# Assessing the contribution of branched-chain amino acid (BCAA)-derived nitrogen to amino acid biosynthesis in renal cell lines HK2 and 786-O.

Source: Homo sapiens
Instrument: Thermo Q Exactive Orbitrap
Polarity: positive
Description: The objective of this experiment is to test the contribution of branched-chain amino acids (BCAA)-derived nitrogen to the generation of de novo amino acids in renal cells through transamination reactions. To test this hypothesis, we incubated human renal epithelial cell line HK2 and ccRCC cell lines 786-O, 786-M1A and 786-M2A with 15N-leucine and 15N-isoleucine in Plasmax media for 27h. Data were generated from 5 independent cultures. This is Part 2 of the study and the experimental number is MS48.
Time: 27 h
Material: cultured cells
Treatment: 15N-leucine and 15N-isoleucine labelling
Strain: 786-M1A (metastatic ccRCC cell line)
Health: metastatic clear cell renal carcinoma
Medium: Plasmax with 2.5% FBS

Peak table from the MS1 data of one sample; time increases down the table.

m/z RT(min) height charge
128.923 17.61 1.8e5 -
544.855 17.61 1.8e5 -
631.813 17.61 1.6e5 -
234.816 17.61 8.9e4 -
652.764 17.63 6.7e5 -
714.765 17.63 5.4e5 -
736.745 17.63 3.6e5 -
257.135 17.63 1.8e5 -
359.920 17.63 1.0e5 -
732.801 17.66 1.1e6 -
608.800 17.66 1.1e6 -
626.837 17.66 1.0e6 -
630.782 17.66 8.9e5 -
710.819 17.66 8.5e5 -
546.802 17.66 7.8e5 -
436.839 17.66 7.7e5 -
692.782 17.66 7.3e5 -
608.774 17.66 5.0e5 -
674.745 17.66 4.8e5 -
398.845 17.66 3.4e5 -
139.017 17.66 3.0e5 -
464.817 17.66 3.0e5 -
318.879 17.66 2.5e5 -
144.908 17.66 2.1e5 -
226.910 17.66 2.0e5 -
690.809 17.66 1.7e5 -
330.875 17.68 1.0e6 -
374.866 17.68 6.4e5 -
584.756 17.68 5.8e5 -
458.873 17.68 5.6e5 -
518.785 17.68 5.0e5 -
602.793 17.68 4.9e5 -
748.774 17.68 4.1e5 -
668.737 17.68 3.8e5 -
128.966 17.68 3.3e5 -
398.871 17.68 2.3e5 -
624.748 17.68 1.4e5 -
478.792 17.70 8.7e5 -
686.774 17.70 4.6e5 -
228.006 17.70 4.3e5 -
